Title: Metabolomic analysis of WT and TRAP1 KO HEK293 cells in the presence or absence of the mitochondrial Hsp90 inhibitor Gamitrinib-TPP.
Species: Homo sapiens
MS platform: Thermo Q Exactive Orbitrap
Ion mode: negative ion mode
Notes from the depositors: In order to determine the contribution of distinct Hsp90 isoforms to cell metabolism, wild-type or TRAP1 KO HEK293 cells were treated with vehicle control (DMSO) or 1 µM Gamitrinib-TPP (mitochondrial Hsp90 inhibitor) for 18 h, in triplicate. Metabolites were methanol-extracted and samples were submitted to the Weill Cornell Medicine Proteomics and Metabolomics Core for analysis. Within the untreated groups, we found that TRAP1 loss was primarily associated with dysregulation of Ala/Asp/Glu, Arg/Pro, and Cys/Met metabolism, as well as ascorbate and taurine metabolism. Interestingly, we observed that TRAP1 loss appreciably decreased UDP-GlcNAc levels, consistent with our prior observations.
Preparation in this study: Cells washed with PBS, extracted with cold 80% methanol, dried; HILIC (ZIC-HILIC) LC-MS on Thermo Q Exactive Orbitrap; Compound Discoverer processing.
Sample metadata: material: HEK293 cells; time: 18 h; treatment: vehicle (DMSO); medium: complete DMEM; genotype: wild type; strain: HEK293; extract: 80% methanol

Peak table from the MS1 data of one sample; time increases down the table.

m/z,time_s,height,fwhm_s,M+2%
266.005,713,1.1e5,15,-
309.032,713,8.4e4,9,-
94.030,713,4.7e4,18,-
155.010,713,4.3e4,36,-
303.024,713,4.2e4,7,-
111.031,713,4.0e4,16,-
283.105,713,3.6e4,11,-
122.033,713,3.0e4,16,-
305.996,714,4.1e5,13,-
214.033,714,3.8e5,13,-
266.940,714,1.6e5,16,-
173.045,714,1.4e5,35,-
383.973,714,1.2e5,12,-
189.989,714,9.0e4,12,-
345.029,714,7.6e4,11,-
130.015,714,6.1e4,16,-
137.940,714,5.2e4,11,-
331.014,714,5.1e4,9,-
136.015,714,4.6e4,58,-
438.049,714,4.4e4,5,-
211.971,714,4.2e4,10,-
168.067,714,3.9e4,15,-
329.062,714,3.3e4,11,-
188.963,715,2.7e5,16,-
154.012,715,1.9e5,12,-
179.047,715,1.4e5,17,-
312.094,715,1.2e5,9,-
140.986,715,1.2e5,116,-
187.072,715,7.3e4,12,-
390.071,715,6.4e4,9,-
151.051,715,5.8e4,28,-
450.173,715,5.5e4,12,-
131.091,715,5.2e4,35,-
422.143,715,4.8e4,15,-
82.030,715,4.4e4,35,-
294.052,715,3.7e4,6,-
159.103,715,3.7e4,26,-
265.148,715,3.7e4,31,-
419.082,715,3.4e4,9,-
165.030,715,3.3e4,17,-
236.015,717,3.1e5,11,-
132.037,717,2.4e5,15,-
135.045,717,1.6e5,43,-
188.047,717,1.3e5,7,-
251.989,717,8.1e4,13,-
203.023,717,6.0e4,57,-
165.041,717,4.6e4,32,-
100.986,717,4.4e4,38,-
219.087,717,4.2e4,23,-
219.175,717,3.0e4,13,-
243.062,718,3.7e5,12,-
126.020,718,1.5e5,465,-
189.053,718,9.1e4,12,-
247.039,718,7.4e4,15,-
202.026,718,5.5e4,56,-
213.017,718,5.0e4,12,-
194.989,718,4.3e4,59,-
134.025,718,3.0e4,6,-
192.988,719,1.1e5,16,-
318.018,719,9.7e4,12,-
307.151,719,9.1e4,16,-
132.042,719,7.9e4,16,-
171.139,719,6.6e4,37,-
119.025,719,5.4e4,60,-
154.995,719,3.4e4,11,-
262.070,719,2.6e4,11,-
170.046,720,4.0e5,16,-
291.049,720,3.8e5,11,-
144.067,720,3.5e5,14,-
217.083,720,3.2e5,11,-
247.094,720,2.8e5,11,-
366.109,720,2.6e5,14,-
324.083,720,1.4e5,21,-
178.993,720,7.3e4,16,-
239.177,720,6.9e4,15,-
239.097,720,6.8e4,16,-
210.038,720,6.4e4,10,-
123.057,720,6.0e4,136,-
526.128,720,5.4e4,13,-
142.996,720,5.0e4,51,-
91.029,720,4.0e4,16,-
221.067,720,3.6e4,12,-
142.020,722,3.6e5,57,-
136.991,722,2.2e5,482,-
239.094,722,1.6e5,16,-
157.051,722,1.3e5,61,-
188.064,722,1.1e5,12,-
238.980,722,9.7e4,16,-
141.011,722,5.9e4,29,-
175.047,722,5.5e4,16,-
217.019,722,5.5e4,14,-
244.001,722,5.3e4,43,-
239.101,722,4.8e4,14,-
162.041,723,4.3e5,15,-
300.049,723,2.8e5,15,-
156.999,723,2.2e5,112,-
261.059,723,1.7e5,15,-
191.056,723,1.1e5,48,-
219.034,723,1.0e5,16,-
490.111,723,8.0e4,12,-
293.010,723,7.7e4,14,-
438.984,723,6.4e4,10,-
99.045,723,6.3e4,30,-
355.041,723,5.5e4,10,-
258.982,723,5.2e4,19,-
260.975,723,5.1e4,18,-
204.051,723,5.0e4,13,-
274.991,723,5.0e4,20,-
292.042,723,4.8e4,10,-
195.906,723,4.7e4,21,-
382.052,723,3.8e4,13,-
139.040,723,3.6e4,21,-
155.947,723,3.5e4,13,-
136.052,723,2.9e4,19,-
361.007,724,4.3e5,19,-
242.052,724,3.8e5,14,-
359.120,724,3.2e5,13,-
144.030,724,2.4e5,28,-
99.009,724,1.6e5,269,-
277.033,724,1.5e5,11,-
463.093,724,1.2e5,13,-
169.098,724,1.1e5,19,-
269.089,724,9.5e4,12,-
325.125,724,9.4e4,13,-
547.169,724,8.9e4,10,-
135.030,724,8.8e4,15,-
365.032,724,8.6e4,15,-
171.103,724,8.2e4,47,-
284.099,724,7.0e4,13,-
142.026,724,5.8e4,9,-
349.162,724,5.3e4,10,-
343.062,724,4.9e4,14,-
311.169,724,4.8e4,32,-
174.962,724,4.0e4,16,-
185.082,724,3.9e4,95,-
226.057,724,3.7e4,9,-
166.054,724,2.9e4,5,-
282.034,725,2.2e5,16,-
298.114,725,1.9e5,14,-
175.061,725,1.6e5,47,-
360.011,725,1.5e5,18,-
125.025,725,1.4e5,21,-
95.976,725,1.2e5,30,-
221.012,725,1.1e5,13,-
143.021,725,1.1e5,26,-
159.030,725,9.3e4,19,-
328.984,725,6.1e4,11,-
332.034,725,5.8e4,17,-
257.176,725,5.6e4,78,-
212.929,725,5.5e4,11,-
292.946,725,5.2e4,14,-
295.007,725,4.0e4,7,-
194.046,725,3.8e4,15,-
217.003,727,3.8e5,57,-
127.001,727,2.3e5,34,-
209.934,727,1.9e5,16,36
239.061,727,1.8e5,16,-
235.954,727,1.3e5,18,-
181.009,727,1.1e5,21,-
288.909,727,9.6e4,14,-
406.903,727,7.0e4,21,-
284.030,727,5.2e4,11,-
158.989,727,5.1e4,27,-
214.950,727,5.0e4,13,-
227.066,727,4.9e4,10,-
266.088,727,4.5e4,13,-
262.955,727,4.0e4,11,-
145.087,727,3.7e4,31,-
443.010,727,3.4e4,8,-
334.126,727,2.7e4,8,-
233.078,728,2.6e5,12,-
270.102,728,1.4e5,99,-
305.023,728,1.4e5,16,-
116.929,728,1.3e5,16,-
321.080,728,1.0e5,15,-
387.026,728,6.6e4,8,-
239.171,728,6.4e4,11,-
238.994,728,6.2e4,15,-
410.062,728,5.2e4,19,-
320.997,728,4.7e4,6,-
350.040,728,4.4e4,18,-
282.958,728,3.8e4,8,-
205.053,728,3.3e4,13,-
173.958,729,2.9e5,15,-
286.912,729,2.1e5,14,-
174.955,729,1.9e5,19,-
200.057,729,1.8e5,15,-
246.981,729,1.2e5,18,-
263.012,729,9.5e4,15,-
254.961,729,8.4e4,20,-
335.013,729,7.9e4,9,-
233.979,729,6.1e4,19,-
256.236,729,5.2e4,28,-
299.006,729,4.1e4,15,-
356.994,729,3.9e4,9,-
220.887,729,3.8e4,6,-
317.000,729,3.5e4,10,-
292.016,729,3.1e4,6,-
169.051,729,3.1e4,28,-
155.021,729,3.0e4,13,-
154.947,730,2.4e5,15,-
175.025,730,2.2e5,13,-
232.925,730,1.7e5,14,-
253.010,730,1.5e5,12,-
258.038,730,1.3e5,15,-
122.025,730,1.1e5,15,-
204.971,730,7.6e4,16,-
265.083,730,7.0e4,15,-
234.976,730,4.2e4,19,-
351.070,730,3.7e4,9,-
154.995,730,3.4e4,14,-
157.994,730,3.1e4,8,-
336.964,730,2.7e4,6,-
135.045,732,1.4e5,10,-
174.028,732,9.4e4,21,-
310.902,732,5.3e4,11,-
196.073,732,4.3e4,13,-
157.014,732,3.7e4,27,-
180.030,732,3.4e4,25,-
152.047,732,3.3e4,52,-
116.973,733,3.9e5,21,-
191.020,733,3.9e5,5,-
228.049,733,3.0e5,5,-
160.061,733,1.9e5,6,-
133.014,733,1.6e5,5,-
131.046,733,1.4e5,8,-
274.105,733,1.4e5,15,-
162.023,733,1.2e5,10,-
118.970,733,1.2e5,20,-
134.036,733,9.1e4,52,-
253.982,733,5.9e4,5,-
142.015,733,5.6e4,42,-
275.125,733,5.0e4,10,-
218.941,733,4.4e4,21,-
151.026,733,4.2e4,13,-
120.032,733,4.0e4,43,-
329.062,733,3.9e4,6,-
425.984,734,1.3e5,10,-
360.029,734,6.8e4,9,-
189.040,734,5.9e4,46,-
174.992,734,4.7e4,58,-
166.054,734,3.5e4,15,-
340.924,734,2.6e4,6,-
256.044,736,2.8e5,8,-
278.026,736,2.8e5,9,-
196.023,736,1.2e5,9,-
294.000,736,8.0e4,10,-
348.006,736,7.5e4,9,-
139.004,736,7.0e4,187,-
336.899,736,6.7e4,11,-
393.053,736,4.0e4,5,-
258.921,736,3.0e4,6,-
134.025,736,2.6e4,13,-
161.036,736,2.6e4,18,-
207.044,737,1.5e5,15,-
371.071,737,1.3e5,9,-
325.045,737,5.4e4,9,-
190.015,737,5.3e4,17,-
119.031,737,3.3e4,42,-
401.016,737,3.0e4,9,-
243.042,738,2.9e5,14,-
135.045,738,1.4e5,9,-
179.014,738,1.3e5,63,-
122.025,738,1.2e5,5,-
150.002,738,7.9e4,438,-
237.055,738,7.7e4,13,-
120.020,738,6.9e4,19,-
412.074,738,6.6e4,8,-
418.091,738,5.8e4,6,-
142.026,738,5.3e4,12,-
315.981,738,4.8e4,8,-
429.040,738,4.1e4,5,-
396.016,738,3.7e4,6,-
70.030,738,2.6e4,9,-
404.025,738,2.6e4,6,-
175.038,739,4.1e5,17,-
349.089,739,2.0e5,11,-
248.984,739,9.7e4,17,-
476.060,739,6.5e4,6,-
256.992,739,5.3e4,39,-
260.023,739,5.1e4,13,-
185.057,739,4.4e4,19,-
326.961,739,4.3e4,25,-
143.010,739,2.6e4,17,-
116.072,741,3.2e5,402,-
253.050,741,2.0e5,15,-
454.078,741,1.4e5,15,-
407.059,741,1.3e5,9,-
521.023,741,4.1e4,5,-
323.009,741,3.7e4,5,-
640.081,741,3.4e4,5,-
259.016,741,3.0e4,6,-
84.009,741,2.8e4,15,-
288.084,741,2.6e4,10,-
131.035,742,3.7e5,48,-
346.055,742,2.1e5,10,-
385.077,742,1.8e5,11,-
140.012,742,1.1e5,20,-
393.074,742,7.0e4,11,-
618.100,742,6.4e4,9,-
665.120,742,5.4e4,12,-
124.052,742,4.7e4,41,-
212.963,742,3.2e4,5,-
156.913,742,3.0e4,10,-
654.088,743,3.0e5,15,-
174.053,743,1.9e5,17,-
154.015,743,8.8e4,78,-
144.111,743,7.0e4,264,-
171.041,743,6.8e4,30,-
382.042,743,6.7e4,13,-
169.062,743,4.6e4,56,-
470.124,743,3.7e4,10,-
687.104,743,3.6e4,9,-
120.012,743,3.5e4,9,-
118.041,743,3.2e4,20,-
122.033,743,3.1e4,48,-
157.062,744,1.0e5,192,-
313.045,744,8.9e4,17,-
163.040,744,4.7e4,75,-
89.027,744,3.4e4,15,-
124.007,745,3.0e5,6,-
98.967,745,2.8e5,5,-
138.020,745,2.5e5,450,-
122.025,745,1.4e5,399,-
154.928,745,1.3e5,5,-
267.987,745,1.1e5,5,-
393.095,745,9.8e4,7,-
233.014,745,7.7e4,18,-
222.058,745,6.3e4,16,-
311.977,745,5.6e4,17,-
156.013,745,3.3e4,34,-
244.046,745,2.8e4,11,-
211.026,747,4.2e5,13,-
115.015,747,2.3e5,447,-
259.022,747,1.8e5,15,-
86.025,747,1.8e5,455,-
323.029,747,1.6e5,17,-
199.170,747,1.0e5,251,-
499.042,747,6.6e4,15,-
197.097,747,6.2e4,65,-
643.137,747,5.1e4,10,-
183.103,747,4.3e4,7,-
193.015,747,4.2e4,12,-
289.995,748,2.8e5,12,-
273.038,748,2.7e5,16,-
843.155,748,2.3e5,10,-
865.137,748,2.1e5,12,-
469.133,748,1.7e5,16,-
244.982,748,9.6e4,77,-
887.119,748,8.0e4,15,-
337.001,748,7.8e4,13,-
481.031,748,7.7e4,13,-
403.054,748,6.5e4,13,-
501.031,748,6.3e4,8,-
679.174,748,6.2e4,12,-
134.028,748,5.0e4,16,-
186.041,748,4.5e4,20,-
70.236,748,2.9e4,6,-
128.031,748,2.6e4,12,-
344.039,749,2.7e5,10,-
126.031,749,2.0e5,530,-
247.984,749,1.4e5,17,-
676.073,749,1.1e5,17,-
210.042,749,1.0e5,11,-
135.032,749,6.8e4,94,-
198.958,749,5.2e4,12,-
169.087,749,4.3e4,318,-
292.019,749,3.5e4,12,-
670.061,749,3.4e4,7,-
159.103,749,3.2e4,20,-
185.155,749,3.1e4,28,-
144.981,749,2.7e4,12,-
221.025,750,1.7e5,66,-
637.064,750,1.5e5,11,-
365.983,750,8.7e4,11,-
517.112,750,7.3e4,15,-
335.157,750,5.9e4,13,-
201.052,750,5.2e4,13,-
269.996,750,5.1e4,9,-
142.026,750,4.6e4,28,-
168.030,750,4.3e4,28,-
291.084,750,3.3e4,5,-
112.052,751,1.6e5,39,-
380.027,751,1.5e5,10,-
504.000,751,1.4e5,11,-
391.058,751,7.2e4,10,-
459.021,751,5.3e4,16,-
78.957,751,5.1e4,7,-
291.028,751,4.3e4,60,-
314.003,751,3.6e4,7,-
201.017,751,3.4e4,16,-
339.200,751,2.9e4,9,-
261.109,753,1.2e5,12,-
817.124,753,1.1e5,10,-
307.151,753,1.1e5,14,-
338.989,753,9.7e4,12,-
465.029,753,9.5e4,20,-
383.994,753,8.1e4,12,-
183.041,753,5.1e4,17,-
417.038,753,4.6e4,7,-
